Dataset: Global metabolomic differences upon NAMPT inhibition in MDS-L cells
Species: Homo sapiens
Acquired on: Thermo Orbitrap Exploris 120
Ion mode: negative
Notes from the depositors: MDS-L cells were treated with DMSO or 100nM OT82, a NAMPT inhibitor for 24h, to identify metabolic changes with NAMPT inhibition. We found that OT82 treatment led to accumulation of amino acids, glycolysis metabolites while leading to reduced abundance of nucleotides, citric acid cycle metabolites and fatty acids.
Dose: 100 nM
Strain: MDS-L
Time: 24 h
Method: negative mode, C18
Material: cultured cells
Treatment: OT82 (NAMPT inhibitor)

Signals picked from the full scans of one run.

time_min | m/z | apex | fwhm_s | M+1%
0.82 | 895.018 | 1.9e5 | 5 | -
0.82 | 794.966 | 1.9e5 | 5 | -
0.82 | 922.973 | 1.8e5 | 3 | -
0.82 | 732.971 | 1.6e5 | 5 | -
0.82 | 904.964 | 1.4e5 | 2 | -
0.82 | 638.947 | 1.1e5 | 5 | -
0.82 | 611.960 | 9.7e4 | 3 | -
0.83 | 813.015 | 4.1e5 | 5 | 43
0.83 | 575.997 | 3.9e5 | 5 | -
0.83 | 743.973 | 3.8e5 | 5 | 46
0.83 | 885.964 | 2.3e5 | 3 | -
0.83 | 575.495 | 1.8e5 | 4 | -
0.83 | 720.011 | 1.7e5 | 2 | -
0.83 | 967.967 | 1.6e5 | 3 | -
0.83 | 747.489 | 1.4e5 | 4 | -
0.83 | 924.978 | 1.4e5 | 1 | -
0.83 | 555.963 | 1.1e5 | 3 | -
0.83 | 717.966 | 2.6e5 | 2 | -
0.83 | 884.017 | 2.2e5 | 4 | -
0.83 | 821.982 | 2.1e5 | 4 | -
0.83 | 891.527 | 1.9e5 | 3 | -
0.83 | 472.037 | 1.4e5 | 4 | -
0.83 | 826.955 | 1.3e5 | 2 | -
0.83 | 587.476 | 1.2e5 | 3 | -
0.83 | 696.961 | 1.1e5 | 3 | -
0.83 | 662.471 | 9.4e4 | 2 | -
0.83 | 565.969 | 9.0e4 | 2 | -
0.83 | 443.996 | 9.0e4 | 4 | -
0.83 | 845.967 | 7.9e4 | 3 | -
0.83 | 746.987 | 4.3e5 | 5 | -
0.83 | 918.979 | 3.6e5 | 5 | -
0.83 | 717.044 | 3.3e5 | 5 | -
0.83 | 860.995 | 3.0e5 | 4 | -
0.83 | 481.983 | 2.9e5 | 2 | -
0.83 | 582.980 | 2.8e5 | 5 | -
0.83 | 899.013 | 2.8e5 | 3 | -
0.83 | 740.958 | 2.5e5 | 4 | -
0.83 | 712.963 | 2.3e5 | 5 | -
0.83 | 147.959 | 2.3e5 | 14 | -
0.83 | 739.980 | 2.2e5 | 2 | -
